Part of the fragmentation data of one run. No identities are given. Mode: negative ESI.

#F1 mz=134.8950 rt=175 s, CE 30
strong (>30%): 134.8950
medium (5-30%): 73.9349 100.0550

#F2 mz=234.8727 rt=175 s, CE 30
strong (>30%): 234.8734
medium (5-30%): 75.6674 216.8611

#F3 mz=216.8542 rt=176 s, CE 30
strong (>30%): 49.4867 63.8953 76.7182 111.7800 199.8521 216.8558

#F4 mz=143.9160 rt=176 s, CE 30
strong (>30%): 99.9262
medium (5-30%): 47.8789 67.4110 143.9163
weak (<5%): 41.8338 52.6819 130.7607

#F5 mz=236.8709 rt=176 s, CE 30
strong (>30%): 236.8712
medium (5-30%): 114.1707 116.9533 135.2337 176.1260 177.3956

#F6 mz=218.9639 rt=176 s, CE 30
strong (>30%): 95.9561 107.8525 123.0285 147.3016 161.3468

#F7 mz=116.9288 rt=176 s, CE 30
strong (>30%): 116.9289
weak (<5%): 73.0298 99.9261

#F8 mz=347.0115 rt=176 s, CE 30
strong (>30%): 54.6020 64.2479 76.2825 89.7729 94.4102 94.4586 139.8871

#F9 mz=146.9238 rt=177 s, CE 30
strong (>30%): 44.9984 75.0079 102.9342 118.9670

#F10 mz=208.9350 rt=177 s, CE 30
strong (>30%): 62.8901 90.7170 133.3930 136.0896 180.5916

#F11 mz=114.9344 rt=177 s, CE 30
strong (>30%): 114.9344
medium (5-30%): 40.9510 71.7024 79.0805 88.2952

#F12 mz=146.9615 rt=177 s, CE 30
strong (>30%): 44.9984 102.9341 118.9671
medium (5-30%): 65.9966

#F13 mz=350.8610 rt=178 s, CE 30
strong (>30%): 116.9289
medium (5-30%): 57.0659 92.9515 241.2604 277.2396

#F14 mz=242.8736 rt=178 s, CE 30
strong (>30%): 242.8740
medium (5-30%): 57.7799 175.6443 197.1714

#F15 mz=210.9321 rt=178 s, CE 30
strong (>30%): 52.1860 158.2748

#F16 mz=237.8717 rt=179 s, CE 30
strong (>30%): 237.8712
medium (5-30%): 66.1596 66.6613 77.3945 90.3956 94.3221 130.2146 134.1808 136.5939 138.5055 168.1985

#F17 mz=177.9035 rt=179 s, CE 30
strong (>30%): 177.9040
medium (5-30%): 60.7042 77.1115 95.5996 111.4990 123.0793

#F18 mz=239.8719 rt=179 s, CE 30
strong (>30%): 118.1205 173.9899 239.8718

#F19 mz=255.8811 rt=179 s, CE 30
strong (>30%): 246.7255 255.8807

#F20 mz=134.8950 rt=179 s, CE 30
strong (>30%): 134.8950
medium (5-30%): 40.1699 56.4403 66.7043

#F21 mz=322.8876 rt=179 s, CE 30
strong (>30%): 61.7323 69.6886 70.7321 90.5133 102.9346 145.2814 170.4137

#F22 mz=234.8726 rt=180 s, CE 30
strong (>30%): 234.8720
medium (5-30%): 50.3830 50.6842 121.9687 122.0146 126.4410 148.8028

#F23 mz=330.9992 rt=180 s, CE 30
strong (>30%): 50.3925 68.1492 82.4448 89.2007 211.8790

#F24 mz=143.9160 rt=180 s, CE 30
strong (>30%): 99.9261 143.9157
medium (5-30%): 60.0563 100.0762

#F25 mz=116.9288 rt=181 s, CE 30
strong (>30%): 116.9289
weak (<5%): 73.0297 99.9260

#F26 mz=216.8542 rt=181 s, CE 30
strong (>30%): 51.1262 51.4539 58.1347 84.5543 126.0351 174.3468 179.4873 199.8518 216.8546

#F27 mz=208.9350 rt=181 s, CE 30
strong (>30%): 50.1584 64.6019 89.8781 121.5151 164.9272

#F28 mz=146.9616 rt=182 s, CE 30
strong (>30%): 102.9341 118.9670
medium (5-30%): 56.2949 91.3348 94.3893 124.5449

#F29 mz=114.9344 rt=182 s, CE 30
strong (>30%): 114.9342
medium (5-30%): 89.0352 90.0150 104.9671

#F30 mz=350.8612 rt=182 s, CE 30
strong (>30%): 116.9292
medium (5-30%): 75.1581 91.6727 125.1785 161.4823 217.9853 254.4730

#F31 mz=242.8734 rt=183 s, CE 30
strong (>30%): 242.8731
medium (5-30%): 56.4452 72.1383 198.4868

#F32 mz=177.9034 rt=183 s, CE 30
strong (>30%): 83.8702 177.9033
medium (5-30%): 57.5649

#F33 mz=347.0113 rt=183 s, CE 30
strong (>30%): 63.0748 89.8931 121.1922

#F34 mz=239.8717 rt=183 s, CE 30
strong (>30%): 140.1699 239.8727
medium (5-30%): 170.7922

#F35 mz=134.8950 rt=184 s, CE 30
strong (>30%): 134.8951
medium (5-30%): 79.9763

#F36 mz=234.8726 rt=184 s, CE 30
strong (>30%): 234.8729
medium (5-30%): 54.6562 63.4105 83.5627 91.4218 106.2889 132.6017

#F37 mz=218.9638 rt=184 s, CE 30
strong (>30%): 90.2494 99.9388 109.4101 112.3566 124.0827

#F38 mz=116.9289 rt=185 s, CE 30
strong (>30%): 116.9289
weak (<5%): 73.0298 99.9261

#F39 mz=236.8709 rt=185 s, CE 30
strong (>30%): 236.8723
medium (5-30%): 52.8397 57.8363 109.5812

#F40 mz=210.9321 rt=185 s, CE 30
strong (>30%): 56.8028 75.9277 79.1206 126.5187 130.3021 142.3728 155.3422 155.3625

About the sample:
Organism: Thermus thermophilus
Mass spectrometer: Thermo Orbitrap Exploris 120
Material: sterilized milk culture
Method: negative ion mode
Treatment: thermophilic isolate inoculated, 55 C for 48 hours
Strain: isolate AR1
Group: thermophile
Run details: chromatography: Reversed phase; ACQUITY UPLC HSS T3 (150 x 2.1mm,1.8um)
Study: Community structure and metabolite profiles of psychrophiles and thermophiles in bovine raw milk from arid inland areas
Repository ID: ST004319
